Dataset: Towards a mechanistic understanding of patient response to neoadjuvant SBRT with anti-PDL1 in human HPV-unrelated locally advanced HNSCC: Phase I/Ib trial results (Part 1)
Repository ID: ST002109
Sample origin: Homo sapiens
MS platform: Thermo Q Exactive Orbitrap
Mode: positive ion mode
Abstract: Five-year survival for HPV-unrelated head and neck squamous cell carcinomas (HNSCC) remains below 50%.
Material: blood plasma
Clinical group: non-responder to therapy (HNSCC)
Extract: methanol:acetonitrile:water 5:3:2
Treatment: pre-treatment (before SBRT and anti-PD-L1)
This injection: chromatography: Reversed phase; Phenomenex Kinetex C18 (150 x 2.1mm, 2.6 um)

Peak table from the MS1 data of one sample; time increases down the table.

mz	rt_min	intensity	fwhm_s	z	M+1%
83.041	2.17	1.1e4	5	-	-
824.554	2.17	8.0e3	5	-	-
831.568	2.17	7.6e3	6	-	-
367.332	2.18	5.7e4	3	1	30
448.342	2.18	2.6e4	3	1	37
194.118	2.18	6.7e3	3	-	-
170.096	2.19	8.4e4	3	1	16
312.159	2.19	2.0e4	3	-	-
302.232	2.19	1.6e4	2	-	-
285.206	2.19	1.2e4	3	-	-
149.060	2.19	9.5e3	2	-	-
386.326	2.19	6.1e3	2	-	-
246.149	2.19	1.4e4	2	-	-
122.925	2.19	1.4e4	5	-	-
307.188	2.19	9.1e3	3	-	-
632.255	2.19	8.4e3	2	-	-
142.123	2.19	5.3e3	3	-	-
277.216	2.19	4.5e3	3	-	-
279.207	2.20	1.8e4	2	-	-
424.342	2.21	1.9e5	3	1	27
352.357	2.21	1.9e4	6	-	-
195.102	2.21	1.7e4	3	-	-
298.347	2.21	1.4e4	3	-	-
209.154	2.21	9.3e3	9	-	-
227.154	2.21	6.3e3	5	-	-
281.165	2.22	4.5e4	4	1	17
357.279	2.22	2.7e4	3	-	-
182.081	2.22	5.5e3	7	-	-
81.018	2.23	5.5e3	6	-	-
279.232	2.24	1.2e4	10	-	-
85.062	2.24	5.3e3	4	-	-
151.087	2.24	4.6e3	5	-	-
145.097	2.25	7.9e3	6	-	-
228.232	2.25	6.3e3	2	-	-
144.077	2.25	8.5e3	8	-	-
180.065	2.25	5.9e3	3	-	-
315.093	2.25	5.3e3	5	-	-
225.098	2.27	7.5e3	3	-	-
85.053	2.27	7.2e3	3	-	-
105.045	2.27	6.2e3	4	-	-
101.060	2.29	1.1e4	5	-	-
136.083	2.29	8.3e3	6	-	-
332.331	2.29	6.7e4	3	1	18
267.172	2.29	6.2e4	3	-	-
431.315	2.29	1.4e4	2	-	-
295.227	2.29	7.6e3	2	-	-
241.227	2.29	6.8e3	3	-	-
235.169	2.30	1.5e4	3	-	-
241.074	2.30	1.1e4	6	-	-
200.201	2.30	9.8e3	17	-	-
118.065	2.30	9.1e3	12	-	-
216.088	2.30	7.1e3	7	-	-
400.342	2.31	1.5e5	3	1	23
389.111	2.31	3.6e4	11	1	32
253.227	2.31	3.2e4	5	-	-
281.247	2.31	2.8e4	3	-	-
82.638	2.31	2.6e4	3	-	-
83.487	2.31	2.5e4	3	-	-
402.358	2.31	1.6e4	2	-	-
163.075	2.31	1.5e4	2	-	-
150.077	2.31	1.2e4	5	-	-
154.050	2.31	9.5e3	7	-	-
141.015	2.31	9.3e3	5	-	-
151.087	2.31	8.2e3	8	-	-
196.119	2.31	8.2e3	7	-	-
232.985	2.31	1.5e4	9	-	-
126.074	2.31	1.2e4	3	-	-
139.158	2.31	1.0e4	5	-	-
72.058	2.31	8.1e3	5	-	-
181.085	2.31	7.2e3	3	-	-
181.026	2.32	1.0e4	12	-	-
269.107	2.32	8.2e3	9	-	-
215.128	2.32	6.6e3	11	-	-
366.373	2.33	2.6e4	5	-	-
399.250	2.33	1.6e4	2	-	-
219.174	2.33	1.4e4	3	-	-
221.084	2.33	7.6e3	3	-	-
239.095	2.34	1.1e4	3	-	-
161.078	2.34	9.9e3	7	-	-
123.069	2.34	8.2e3	6	-	-
172.170	2.34	8.1e3	7	-	-
228.232	2.34	7.8e3	4	-	-
167.082	2.34	6.8e3	8	-	-
99.045	2.34	7.3e3	13	-	-
87.045	2.34	6.3e3	2	-	-
426.357	2.35	2.5e5	3	1	25
340.357	2.35	3.2e4	5	1	25
301.141	2.35	2.5e4	2	-	-
205.086	2.35	2.2e4	2	-	-
272.258	2.35	1.3e4	6	-	-
595.136	2.35	1.2e4	5	-	-
465.128	2.35	1.1e4	16	-	-
281.052	2.35	1.1e4	10	-	-
595.156	2.35	1.1e4	16	-	-
391.284	2.35	1.1e4	8	-	-
669.175	2.35	9.4e3	10	-	-
248.059	2.35	9.2e3	12	-	-
794.565	2.35	8.4e3	11	-	-
630.192	2.35	8.0e3	3	-	-
156.102	2.35	7.3e3	13	-	-
